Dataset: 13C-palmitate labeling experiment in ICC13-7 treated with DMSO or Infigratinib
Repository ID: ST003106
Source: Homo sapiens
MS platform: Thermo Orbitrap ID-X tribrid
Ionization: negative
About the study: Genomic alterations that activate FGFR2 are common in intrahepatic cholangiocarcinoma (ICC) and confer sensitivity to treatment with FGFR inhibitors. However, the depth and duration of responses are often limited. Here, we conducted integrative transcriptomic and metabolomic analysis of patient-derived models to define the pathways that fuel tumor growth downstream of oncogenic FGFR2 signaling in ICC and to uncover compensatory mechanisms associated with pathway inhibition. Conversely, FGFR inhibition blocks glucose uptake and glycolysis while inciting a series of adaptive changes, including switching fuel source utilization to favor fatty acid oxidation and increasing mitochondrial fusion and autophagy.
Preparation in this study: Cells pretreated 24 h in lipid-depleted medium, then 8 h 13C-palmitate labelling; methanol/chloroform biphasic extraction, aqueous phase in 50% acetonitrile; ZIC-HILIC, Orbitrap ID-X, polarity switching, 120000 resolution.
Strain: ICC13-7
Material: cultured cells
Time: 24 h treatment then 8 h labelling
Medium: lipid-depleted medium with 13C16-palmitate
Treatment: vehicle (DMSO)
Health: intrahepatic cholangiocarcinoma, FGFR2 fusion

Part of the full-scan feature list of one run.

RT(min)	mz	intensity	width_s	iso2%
6.54	124.991	1.0e6	8	-
6.54	193.054	3.1e5	30	-
6.54	117.056	1.5e5	6	-
6.54	117.929	1.5e5	16	-
6.54	157.123	1.5e5	28	-
6.55	175.043	1.1e6	5	-
6.55	178.051	4.3e5	7	-
6.55	130.051	2.4e5	8	-
6.55	180.058	1.8e5	8	-
6.58	134.047	3.7e5	7	-
6.58	185.082	3.1e5	5	-
6.58	189.034	2.0e5	11	-
6.58	176.043	1.9e5	7	5
6.59	116.928	5.2e5	5	-
6.59	130.051	4.7e5	16	-
6.59	134.895	1.1e5	9	-
6.61	207.069	1.3e6	9	-
6.61	237.091	1.1e6	7	-
6.61	103.040	2.6e5	14	-
6.61	180.058	2.5e5	5	-
6.61	301.056	1.4e5	16	-
6.61	213.078	1.1e5	23	-
6.63	132.013	1.7e6	5	-
6.63	175.043	1.3e6	5	3
6.63	187.042	5.5e5	9	-
6.63	176.047	2.5e5	15	-
6.63	186.046	1.1e5	5	-
6.65	116.929	1.3e6	11	-
6.65	134.047	9.1e5	7	-
6.65	185.082	2.3e5	3	-
6.65	157.051	2.2e5	16	-
6.65	136.892	9.7e4	22	-
6.67	132.012	1.6e6	5	-
6.67	134.047	4.0e5	5	-
6.67	178.051	2.4e5	10	-
6.67	103.040	1.2e5	8	-
6.69	76.970	1.4e6	14	-
6.69	187.042	9.5e5	7	-
6.69	185.082	2.4e5	10	-
6.69	186.046	2.4e5	5	-
6.69	134.895	2.2e5	9	-
6.69	114.936	1.2e5	21	-
6.70	176.043	1.8e5	5	-
6.70	189.034	1.4e5	5	-
6.70	181.051	1.1e5	5	-
6.73	134.047	1.2e6	9	-
6.73	344.102	1.4e5	18	-
6.74	132.012	1.4e6	5	-
6.77	443.187	1.4e6	25	-
6.77	134.047	1.3e6	7	-
6.77	152.002	1.6e5	9	-
6.77	175.045	1.4e5	7	-
6.77	189.034	1.4e5	9	-
6.77	180.041	1.2e5	12	-
6.77	189.058	1.2e5	3	-
6.77	215.104	1.0e5	60	-
6.77	128.035	9.7e4	3	-
6.78	175.043	1.0e6	5	-
6.78	132.012	1.0e6	5	-
6.78	124.991	7.9e5	5	-
6.78	116.928	3.8e5	9	-
6.78	130.051	2.4e5	5	-
6.78	112.052	1.1e5	5	-
6.81	116.929	1.0e6	7	-
6.81	88.040	2.9e5	28	-
6.81	117.929	1.1e5	7	-
6.82	130.051	4.1e5	7	-
6.82	134.047	4.1e5	9	-
6.85	187.042	1.4e6	7	-
6.85	116.929	1.0e6	9	-
6.85	128.035	5.5e5	5	-
6.85	189.058	3.6e5	9	-
6.85	186.046	3.1e5	7	-
6.85	178.051	2.2e5	7	-
6.85	185.082	2.1e5	12	-
6.85	383.154	2.0e5	30	-
6.85	157.051	1.8e5	9	-
6.85	257.070	1.6e5	21	-
6.85	176.043	1.4e5	7	-
6.85	181.051	1.1e5	12	-
6.86	134.047	1.1e6	8	-
6.86	132.012	7.8e5	7	-
6.86	128.035	5.3e5	5	-
6.88	91.040	4.7e5	12	-
6.88	160.062	1.7e5	20	-
6.88	681.285	1.5e5	16	-
6.88	168.067	1.2e5	22	-
6.90	132.012	8.9e5	7	-
6.90	124.991	7.3e5	8	-
6.92	124.991	1.1e6	6	-
6.92	112.052	1.0e6	5	-
6.92	136.040	4.5e5	5	-
6.92	239.096	4.1e5	7	-
6.92	130.051	4.1e5	14	-
6.92	299.092	3.2e5	9	-
6.92	449.163	2.3e5	12	-
6.92	713.289	2.1e5	9	-
6.92	477.186	1.6e5	9	-
6.92	172.991	1.5e5	6	-
6.92	176.043	1.4e5	5	-
